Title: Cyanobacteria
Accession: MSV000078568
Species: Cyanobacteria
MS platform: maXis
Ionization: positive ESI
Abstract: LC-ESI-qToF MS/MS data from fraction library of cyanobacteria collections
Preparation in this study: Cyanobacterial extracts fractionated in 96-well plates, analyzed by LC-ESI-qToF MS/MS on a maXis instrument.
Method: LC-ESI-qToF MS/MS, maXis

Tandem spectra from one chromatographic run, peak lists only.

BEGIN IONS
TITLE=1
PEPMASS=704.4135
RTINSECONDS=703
147.116 195
158.966 152
226.952 550
227.959 47
233.112 43
267.091 57
289.104 171
290.098 88
291.111 80
294.939 106
305.076 84
345.160 370
346.166 184
361.139 115
362.143 50
362.927 371
365.941 47
366.104 62
375.213 47
401.223 80
402.223 55
404.144 64
404.910 62
405.146 62
417.202 65
430.914 999
431.914 182
478.272 67
498.900 251
500.912 56
513.231 61
566.893 239
634.856 114
702.438 107
702.533 46
702.858 122
END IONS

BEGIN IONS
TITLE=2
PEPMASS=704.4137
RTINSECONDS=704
105.071 107
147.117 124
148.126 48
158.964 190
189.160 113
190.169 66
226.951 577
289.104 224
290.115 54
293.031 47
294.944 94
303.113 51
306.084 117
345.159 492
346.159 149
347.170 54
348.076 70
349.084 46
361.137 191
362.154 47
362.932 205
379.162 48
392.932 48
401.223 79
402.225 85
403.231 52
404.139 86
417.195 65
425.342 51
430.912 477
431.918 72
480.558 56
498.904 228
503.113 52
566.891 70
704.423 999
END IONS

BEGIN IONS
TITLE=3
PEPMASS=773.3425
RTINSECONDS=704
104.144 95
146.934 71
147.117 265
158.965 126
161.132 80
200.956 69
202.250 81
213.068 73
226.951 932
227.958 69
284.944 78
289.099 119
294.958 74
329.239 90
345.165 216
360.947 194
362.923 308
401.227 196
417.010 471
430.915 452
431.930 90
437.988 80
456.844 71
473.075 703
474.074 104
498.901 338
510.066 85
529.143 104
566.883 203
605.164 175
634.883 139
643.093 85
702.862 81
702.953 87
771.811 111
773.350 999
END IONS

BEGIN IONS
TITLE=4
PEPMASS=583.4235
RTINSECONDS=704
158.964 393
184.894 436
187.079 436
199.146 415
226.957 680
252.876 361
254.300 532
282.312 383
283.322 330
289.138 372
352.388 457
362.926 255
363.933 468
378.830 425
379.912 712
447.902 680
483.349 351
507.054 478
510.565 553
539.004 447
541.431 330
548.845 415
564.601 478
579.414 425
580.421 372
580.638 999
581.361 351
581.464 266
581.564 330
581.647 606
END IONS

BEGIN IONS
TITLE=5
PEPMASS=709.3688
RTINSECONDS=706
158.963 171
177.042 90
190.171 83
218.924 92
226.952 508
232.079 94
268.112 87
271.161 87
289.093 85
301.175 85
305.087 119
320.857 90
323.092 129
345.162 112
346.164 150
347.164 87
362.922 127
363.128 92
369.085 92
402.222 98
404.912 98
423.264 92
430.909 137
438.971 100
447.900 102
448.307 87
486.835 98
570.371 87
574.199 106
577.868 114
650.829 131
705.299 87
705.430 999
705.529 114
706.432 543
707.426 412
END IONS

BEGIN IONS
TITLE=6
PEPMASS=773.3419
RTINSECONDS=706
105.077 98
147.116 197
158.965 409
159.054 78
161.061 78
187.147 73
189.166 118
195.060 78
200.948 124
226.951 999
227.965 76
294.939 82
345.161 182
360.945 182
362.925 460
363.926 73
372.957 75
407.304 73
417.012 409
418.010 113
430.915 331
431.930 118
445.744 91
471.098 91
473.074 721
474.077 238
498.903 417
499.898 95
549.094 82
550.117 106
566.885 246
634.880 167
702.872 82
770.838 122
770.955 95
771.444 76
END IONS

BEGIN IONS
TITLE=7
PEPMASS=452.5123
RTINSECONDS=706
226.953 620
228.955 493
337.082 708
373.364 468
381.295 999
385.182 809
448.461 316
450.435 632
END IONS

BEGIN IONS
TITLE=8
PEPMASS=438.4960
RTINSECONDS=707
214.257 765
242.246 765
242.274 786
261.109 999
270.323 680
301.169 638
304.989 871
310.306 786
371.169 680
419.007 786
END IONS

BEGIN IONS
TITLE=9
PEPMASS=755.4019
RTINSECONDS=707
655.318 29
694.350 27
695.347 54
696.350 36
709.376 37
710.381 398
711.379 999
712.381 517
713.384 182
END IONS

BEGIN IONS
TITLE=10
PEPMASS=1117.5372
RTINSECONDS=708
158.966 104
172.115 125
200.951 90
204.077 73
226.951 83
242.925 85
265.959 92
319.226 96
336.932 77
362.919 67
378.795 98
420.875 94
430.918 121
439.144 98
463.911 115
471.103 999
472.109 386
473.107 595
473.897 100
474.099 281
475.096 136
516.884 100
557.185 75
566.880 63
570.432 85
582.844 85
650.919 81
685.413 73
777.115 58
847.351 77
910.839 75
1013.764 77
1049.815 75
1079.709 94
1085.282 75
1090.278 81
END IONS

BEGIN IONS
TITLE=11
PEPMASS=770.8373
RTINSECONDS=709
81.015 57
147.115 68
158.965 202
179.073 68
189.160 117
190.165 71
226.951 999
229.009 62
312.709 66
353.098 57
362.926 292
417.006 287
430.914 293
432.945 68
433.156 60
441.297 59
458.044 66
473.072 573
474.072 162
475.080 92
498.901 465
499.926 59
500.914 104
529.136 92
566.885 202
567.891 90
568.884 59
606.152 59
634.872 233
634.935 60
635.869 87
636.950 59
702.856 110
762.706 80
767.671 75
770.848 92
END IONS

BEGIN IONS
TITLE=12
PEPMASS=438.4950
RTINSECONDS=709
158.964 54
243.244 49
264.115 62
301.173 62
326.342 66
362.723 52
371.172 96
372.953 48
438.502 999
END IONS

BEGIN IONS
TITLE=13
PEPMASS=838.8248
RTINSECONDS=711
94.063 49
158.968 218
220.796 53
223.141 49
226.954 999
227.954 116
249.915 46
255.897 47
258.963 55
294.864 46
294.936 78
362.928 140
388.861 51
389.843 52
430.914 229
431.189 55
476.307 44
498.916 66
520.513 46
566.891 133
568.891 39
632.841 46
634.880 66
702.862 259
703.872 40
704.865 39
770.850 119
798.322 37
835.599 36
836.021 45
836.849 31
838.824 40
END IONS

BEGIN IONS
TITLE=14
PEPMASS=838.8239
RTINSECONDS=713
158.961 119
217.120 69
226.953 999
227.960 53
228.967 73
253.052 62
294.943 89
295.944 67
357.135 62
362.923 342
364.257 62
430.915 369
431.913 53
469.925 80
488.780 92
498.899 115
515.905 66
566.889 245
567.898 78
617.754 80
634.864 96
635.867 83
653.128 66
702.862 330
703.888 101
704.872 67
770.861 85
771.867 80
799.334 53
801.312 57
821.061 62
836.572 96
836.887 51
END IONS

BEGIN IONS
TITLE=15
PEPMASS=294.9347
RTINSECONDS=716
90.975 50
105.932 65
147.075 53
156.991 53
158.964 999
159.970 115
160.136 53
226.952 622
227.954 54
245.121 52
255.083 70
293.138 99
293.205 53
293.247 60
END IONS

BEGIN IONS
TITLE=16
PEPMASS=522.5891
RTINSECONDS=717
184.889 99
185.094 93
185.889 93
254.279 65
270.319 211
320.862 73
328.841 84
362.935 90
430.897 86
486.251 88
492.546 62
507.542 86
520.309 52
520.582 127
520.621 84
520.819 127
522.594 999
END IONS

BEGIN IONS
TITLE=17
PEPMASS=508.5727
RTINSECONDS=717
155.068 99
172.113 67
226.952 161
254.284 97
255.285 73
306.897 90
353.798 69
362.919 60
371.179 84
379.054 84
466.964 66
471.104 64
474.790 75
489.451 77
502.153 88
506.568 131
508.575 999
END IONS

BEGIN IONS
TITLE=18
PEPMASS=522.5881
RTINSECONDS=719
133.012 82
146.119 86
184.886 88
216.913 77
223.229 92
226.956 146
253.871 86
270.270 86
270.305 77
270.335 84
320.845 75
320.870 101
388.844 131
453.157 82
455.358 77
464.522 77
494.567 84
518.831 92
519.252 86
519.546 67
520.441 86
520.581 337
522.592 999
END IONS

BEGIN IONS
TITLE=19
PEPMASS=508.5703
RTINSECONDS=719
226.948 770
228.951 791
256.313 832
268.304 770
270.993 999
311.924 853
341.334 729
370.971 812
371.161 916
431.909 770
441.285 520
451.806 749
465.008 749
474.293 729
504.916 729
505.520 832
505.740 770
505.812 812
506.324 770
506.552 624
506.599 999
END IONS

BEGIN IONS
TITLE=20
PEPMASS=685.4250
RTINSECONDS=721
685.438 999
END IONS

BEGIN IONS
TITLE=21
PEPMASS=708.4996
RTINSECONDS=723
132.987 47
158.963 119
200.951 48
211.036 49
226.951 118
227.955 47
289.100 106
334.865 48
345.159 76
361.137 70
379.183 47
395.355 50
432.917 88
439.205 241
440.210 98
441.202 55
446.939 47
487.429 50
495.265 684
496.265 175
497.266 94
497.302 108
551.332 333
552.332 238
553.331 68
566.893 49
607.395 219
608.389 160
609.391 68
663.453 999
663.523 74
664.456 632
665.455 125
704.426 181
705.427 256
706.428 107
END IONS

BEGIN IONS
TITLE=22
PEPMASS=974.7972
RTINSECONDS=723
217.912 92
226.952 999
227.953 119
259.908 88
292.983 73
294.941 148
306.891 79
307.152 73
309.133 227
311.936 75
313.181 113
313.255 86
314.102 96
317.174 77
323.193 75
358.950 73
362.883 110
362.924 400
366.086 77
379.939 90
430.912 192
431.928 88
447.910 85
566.886 138
634.918 88
685.430 160
686.455 73
702.861 150
760.780 81
770.851 150
806.530 75
838.838 280
838.944 73
853.291 73
906.799 123
972.019 79
END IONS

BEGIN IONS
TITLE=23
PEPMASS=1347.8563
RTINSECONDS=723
158.964 35
226.954 53
294.942 39
369.196 41
430.929 57
556.595 44
566.896 72
598.830 35
664.448 32
685.436 999
686.438 552
686.579 31
687.007 28
687.447 134
687.548 36
688.446 42
689.407 34
695.640 36
703.451 32
711.110 36
719.869 32
810.769 45
822.983 32
829.838 42
838.864 35
906.869 37
996.748 31
1012.253 50
1019.701 32
1019.796 33
1080.222 35
1110.762 49
1162.631 31
1178.730 44
1264.485 32
1302.346 32
END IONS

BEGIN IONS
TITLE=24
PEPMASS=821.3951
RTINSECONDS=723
136.097 56
157.102 78
158.144 73
158.968 126
160.120 57
161.108 106
162.111 53
163.132 59
226.950 158
227.955 62
285.189 70
369.204 55
404.890 68
430.924 101
488.333 59
488.837 53
495.300 62
496.395 55
498.896 75
509.392 69
535.997 59
539.121 62
551.325 56
557.060 55
596.781 82
651.886 55
663.489 57
685.435 999
686.435 641
687.447 99
687.563 59
702.878 79
771.854 53
783.750 62
819.390 59
821.396 99
END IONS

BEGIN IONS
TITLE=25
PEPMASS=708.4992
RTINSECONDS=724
158.967 71
216.926 39
226.950 84
242.926 40
294.941 34
300.836 36
345.156 70
346.160 55
347.180 36
349.085 43
383.138 64
420.875 40
432.910 53
439.200 159
440.200 53
441.211 65
495.264 590
495.365 35
496.268 280
497.272 53
551.326 262
552.327 153
607.389 183
608.395 74
621.899 36
663.452 679
664.459 565
665.461 53
666.448 45
687.461 39
704.430 119
705.433 88
705.806 35
706.426 110
706.470 107
708.508 999
END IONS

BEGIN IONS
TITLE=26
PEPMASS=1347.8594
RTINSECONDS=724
226.955 53
250.925 20
294.931 23
352.892 22
363.921 21
375.258 24
430.918 27
439.125 22
459.847 20
498.899 26
515.903 22
566.901 27
634.883 28
683.814 30
684.398 21
685.433 999
686.438 500
686.540 30
687.442 140
688.437 45
701.417 21
702.868 34
703.429 21
704.548 28
734.773 22
819.672 20
847.867 28
900.960 20
984.135 32
1014.189 22
1015.254 23
1176.936 20
1309.780 23
1314.192 30
1336.051 29
END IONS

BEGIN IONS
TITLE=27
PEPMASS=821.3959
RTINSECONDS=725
116.114 52
146.122 52
157.084 59
157.104 56
158.958 50
159.031 69
161.076 61
161.111 60
163.123 52
164.142 50
226.953 173
227.965 49
243.937 51
311.959 65
362.930 106
430.906 36
437.188 63
444.824 50
460.816 55
488.326 54
538.292 63
566.877 69
566.911 38
680.959 56
685.432 999
686.434 411
686.596 60
686.802 41
687.363 65
687.439 146
688.454 110
715.829 45
753.431 42
770.857 44
END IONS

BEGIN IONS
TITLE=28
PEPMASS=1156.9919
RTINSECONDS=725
158.964 174
226.951 399
277.752 85
362.926 139
405.330 75
430.902 127
430.921 54
431.906 71
447.919 97
475.922 79
494.565 999
495.568 456
496.571 159
498.904 169
499.374 93
515.889 73
600.403 71
669.174 73
685.440 107
702.858 55
735.820 75
771.841 101
800.260 89
803.879 81
825.815 69
940.797 79
967.300 119
984.298 81
1078.826 77
1108.750 77
1125.634 77
1157.000 87
END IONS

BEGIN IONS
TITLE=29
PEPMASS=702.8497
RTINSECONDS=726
158.962 404
226.951 999
227.957 67
228.955 79
267.099 60
289.107 70
294.938 159
298.960 53
335.282 57
337.849 57
345.159 166
346.158 69
361.131 53
362.925 404
362.970 141
395.895 63
401.235 58
403.336 62
430.913 993
430.996 85
431.913 190
431.956 57
432.921 82
439.202 86
495.260 91
498.901 309
500.908 75
551.323 100
562.864 61
566.890 182
566.947 55
634.881 155
634.965 86
635.422 63
663.447 77
686.414 65
END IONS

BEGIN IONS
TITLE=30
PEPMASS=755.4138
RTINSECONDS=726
94.062 63
133.069 43
136.006 39
226.954 56
243.940 36
254.090 44
267.828 37
332.870 36
352.794 50
354.891 47
423.250 43
424.767 46
425.140 53
430.900 57
514.339 36
614.658 43
624.835 35
685.104 35
685.431 999
686.355 60
686.436 517
687.444 195
687.575 39
688.442 74
695.341 88
696.342 38
697.352 51
710.387 265
711.379 749
712.379 362
713.378 171
714.390 48
726.455 35
753.419 94
753.568 53
755.421 48
END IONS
